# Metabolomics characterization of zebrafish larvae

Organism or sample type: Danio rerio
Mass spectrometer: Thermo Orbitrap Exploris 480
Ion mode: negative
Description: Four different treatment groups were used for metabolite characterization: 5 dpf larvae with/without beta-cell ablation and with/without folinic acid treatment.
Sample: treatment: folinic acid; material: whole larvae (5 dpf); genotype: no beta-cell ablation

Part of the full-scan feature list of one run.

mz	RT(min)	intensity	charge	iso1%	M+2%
93.009	2.75	1.4e6	-	-	-
194.049	2.75	7.5e5	-	-	-
229.145	2.75	7.0e5	1	14	-
261.007	2.76	9.1e5	1	9	-
231.124	2.76	8.6e5	1	10	-
199.098	2.76	6.9e5	-	-	-
244.029	2.77	1.7e6	1	10	-
142.981	2.77	1.1e6	-	-	-
228.160	2.77	8.1e5	1	12	-
258.044	2.78	4.1e6	1	9	5
333.156	2.78	1.3e6	1	18	-
243.045	2.79	3.3e6	1	9	4
285.055	2.81	2.4e7	1	12	4
229.058	2.81	1.5e6	1	7	-
397.187	2.82	4.7e6	1	22	4
258.102	2.82	4.5e6	2	25	-
188.531	2.82	1.4e6	2	13	-
232.058	2.82	1.2e6	1	8	-
238.092	2.82	1.1e6	-	-	-
517.211	2.82	1.0e6	1	28	-
460.155	2.83	2.6e6	1	25	4
315.175	2.83	9.6e5	1	17	-
78.919	2.83	8.8e5	-	-	-
214.145	2.83	7.3e5	-	-	-
185.082	2.83	7.1e5	1	11	-
305.161	2.84	4.6e6	1	15	2
131.071	2.84	1.3e6	1	7	-
288.055	2.84	1.0e6	1	10	-
141.019	2.84	8.5e5	-	-	-
503.196	2.85	1.2e6	1	28	-
836.539	2.85	1.1e6	-	-	-
359.092	2.85	8.4e5	1	17	-
251.094	2.86	4.3e6	2	29	-
885.547	2.86	2.5e6	1	51	-
530.789	2.86	1.2e6	-	-	-
278.061	2.86	1.1e6	1	13	-
530.288	2.86	9.3e5	-	-	-
358.017	2.87	7.4e6	1	13	9
185.009	2.87	5.4e6	1	8	-
244.086	2.87	2.4e6	2	23	-
552.273	2.87	1.4e6	1	38	-
178.066	2.87	1.2e6	-	-	-
568.267	2.87	8.2e5	1	35	13
301.159	2.87	8.2e5	-	-	-
282.946	2.87	7.7e5	-	-	-
188.083	2.87	7.4e5	-	-	-
284.944	2.87	7.0e5	-	-	-
609.331	2.88	7.3e6	1	35	8
617.273	2.88	4.9e6	1	33	-
524.278	2.88	3.1e6	1	33	6
612.330	2.88	3.0e6	1	40	10
626.346	2.88	1.9e6	1	39	8
619.288	2.88	1.8e6	1	31	11
583.315	2.88	1.5e6	1	29	-
343.072	2.88	1.3e6	1	22	-
237.079	2.88	1.3e6	2	25	-
561.331	2.88	9.2e5	1	29	-
537.331	2.88	7.5e5	1	27	-
643.289	2.88	7.4e5	1	33	24
266.103	2.88	6.9e5	1	15	-
599.320	2.88	6.8e5	-	-	-
331.072	2.90	2.4e6	1	10	4
218.068	2.90	1.9e6	1	8	-
496.268	2.90	1.3e6	1	18	49
524.300	2.90	1.1e6	1	23	-
287.143	2.90	6.9e5	1	13	-
369.130	2.92	2.0e6	1	19	4
93.009	2.92	1.1e6	-	-	-
178.051	2.93	2.2e7	-	-	-
372.130	2.93	7.0e5	1	13	-
179.054	2.96	2.2e6	1	5	-
85.004	2.97	9.6e5	-	-	-
332.045	2.99	9.6e5	1	14	-
134.895	3.01	9.5e5	-	-	-
293.078	3.05	1.7e6	-	-	-
93.009	3.10	1.2e6	-	-	-
90.019	3.11	9.0e5	-	-	-
116.929	3.15	8.7e5	-	-	-
170.997	3.24	1.3e6	-	-	-
94.981	3.27	7.6e5	-	-	-
116.929	3.35	7.6e5	-	-	-
85.004	3.40	8.1e5	-	-	-
217.035	3.41	1.7e6	-	-	-
136.040	3.42	8.9e5	1	8	-
117.056	3.43	7.0e5	-	-	-
609.331	3.49	7.2e5	1	39	16
93.009	3.54	1.4e6	-	-	-
85.004	3.55	9.7e5	-	-	-
134.895	3.57	3.1e6	-	-	-
136.892	3.57	9.7e5	-	-	-
238.996	3.58	3.6e6	-	-	-
253.012	3.58	3.5e6	1	10	30
271.023	3.58	1.9e6	-	-	-
602.302	3.58	1.7e6	1	33	29
376.080	3.58	1.3e6	-	-	-
240.994	3.58	1.2e6	1	9	-
254.991	3.58	9.8e5	-	-	-
191.020	3.58	8.5e5	-	-	-
85.004	3.61	7.8e5	-	-	-
524.278	3.63	7.1e5	1	32	-
362.101	3.64	1.1e6	1	17	35
93.009	3.66	1.1e6	-	-	-
99.009	3.69	8.9e5	-	-	-
584.349	3.70	7.8e5	1	31	28
556.318	3.71	3.3e6	1	30	-
436.283	3.71	1.2e6	1	23	-
554.302	3.71	7.2e5	1	27	-
558.334	3.76	3.6e6	1	28	37
537.331	3.77	9.5e5	1	27	-
99.009	3.78	8.5e5	-	-	-
93.009	3.79	7.6e5	-	-	-
530.302	3.80	1.1e7	1	24	31
85.004	3.85	8.8e5	-	-	-
93.009	3.86	1.1e6	-	-	-
181.051	3.87	2.0e6	1	12	-
478.294	3.91	9.8e5	1	25	-
480.309	3.93	9.2e6	1	27	5
220.084	3.93	8.1e6	1	10	-
256.061	3.93	1.3e6	1	10	-
886.515	3.93	1.3e6	1	49	46
808.492	3.93	8.1e5	1	53	19
452.278	3.96	3.2e6	1	23	4
293.078	3.96	2.3e6	1	15	2
203.020	3.96	1.9e6	1	9	-
288.065	3.96	1.5e6	1	16	33
175.025	3.96	1.0e6	-	-	-
374.222	3.96	7.0e5	1	23	36
252.088	3.97	1.5e7	1	12	1
222.077	3.97	1.0e7	1	12	1
340.104	3.97	8.2e6	1	18	3
292.069	3.97	2.0e6	-	-	-
117.028	3.97	1.5e6	-	-	-
218.068	3.97	1.1e6	1	11	-
124.991	3.97	9.6e5	-	-	-
241.119	4.14	1.2e6	-	-	-
85.004	4.18	8.6e5	-	-	-
93.009	4.27	1.5e6	-	-	-
834.508	4.38	1.5e6	1	57	21
234.063	4.39	3.4e7	1	10	-
270.040	4.39	6.8e5	1	11	36
330.061	4.44	9.0e5	1	14	-
469.134	4.44	8.4e5	-	-	-
529.155	4.45	1.4e6	1	26	5
589.176	4.45	1.3e6	1	26	-
294.084	4.46	4.8e7	1	11	1
293.078	4.46	1.7e6	-	-	-
160.935	4.46	8.2e5	-	-	-
93.009	4.49	1.5e6	-	-	-
93.009	4.59	1.2e6	-	-	-
80.965	4.63	9.6e5	-	-	-
110.976	4.64	1.0e6	-	-	-
346.046	4.64	1.0e6	1	9	7
406.067	4.64	6.8e5	1	14	-
93.009	4.68	2.0e6	-	-	-
85.004	4.68	1.1e6	1	3	-
80.965	4.72	7.9e5	-	-	-
226.996	4.73	5.8e6	1	7	32
99.009	4.74	7.5e5	-	-	-
93.009	4.78	1.4e6	-	-	-
151.071	4.84	3.9e6	-	-	-
85.004	4.87	9.5e5	-	-	-
280.105	4.96	9.6e5	-	-	-
131.035	5.00	1.1e6	1	5	-
243.171	5.01	8.1e5	-	-	-
85.004	5.04	9.2e5	-	-	-
93.009	5.05	1.5e6	-	-	-
85.004	5.16	8.5e5	-	-	-
144.049	5.19	8.5e5	-	-	-
144.036	5.25	4.1e6	-	-	-
135.031	5.26	7.5e6	1	6	-
295.088	5.36	1.4e6	1	12	-
89.024	5.38	1.6e6	-	-	-
93.009	5.38	1.2e6	-	-	-
294.084	5.42	1.2e7	-	-	-
103.040	5.42	6.3e6	1	4	-
135.031	5.42	4.6e6	-	-	-
531.171	5.42	1.3e6	1	27	5
234.063	5.43	1.0e7	1	9	-
473.165	5.53	3.5e6	1	23	3
821.545	5.53	1.1e6	-	-	-
93.009	5.58	2.0e6	1	4	2
85.004	5.58	1.3e6	-	-	-
236.079	5.61	7.3e7	1	10	1
92.034	5.61	2.3e6	-	-	-
237.076	5.61	1.0e6	-	-	-
189.040	5.61	7.3e5	-	-	-
89.024	5.68	1.2e7	1	4	1
162.042	5.68	7.4e6	1	7	-
399.128	5.68	7.5e5	1	16	-
151.026	5.78	2.9e6	-	-	-
186.052	5.78	1.8e6	-	-	-
160.031	5.81	2.9e6	-	-	-
187.098	5.86	3.9e6	1	10	1
183.016	5.86	2.9e6	1	6	-
93.009	5.86	1.5e6	-	-	-
89.024	5.96	4.5e6	-	-	-
157.037	5.97	4.4e6	1	5	1
93.009	5.99	1.5e6	-	-	-
85.004	6.04	9.9e5	1	2	-
847.560	6.09	1.3e6	1	53	-
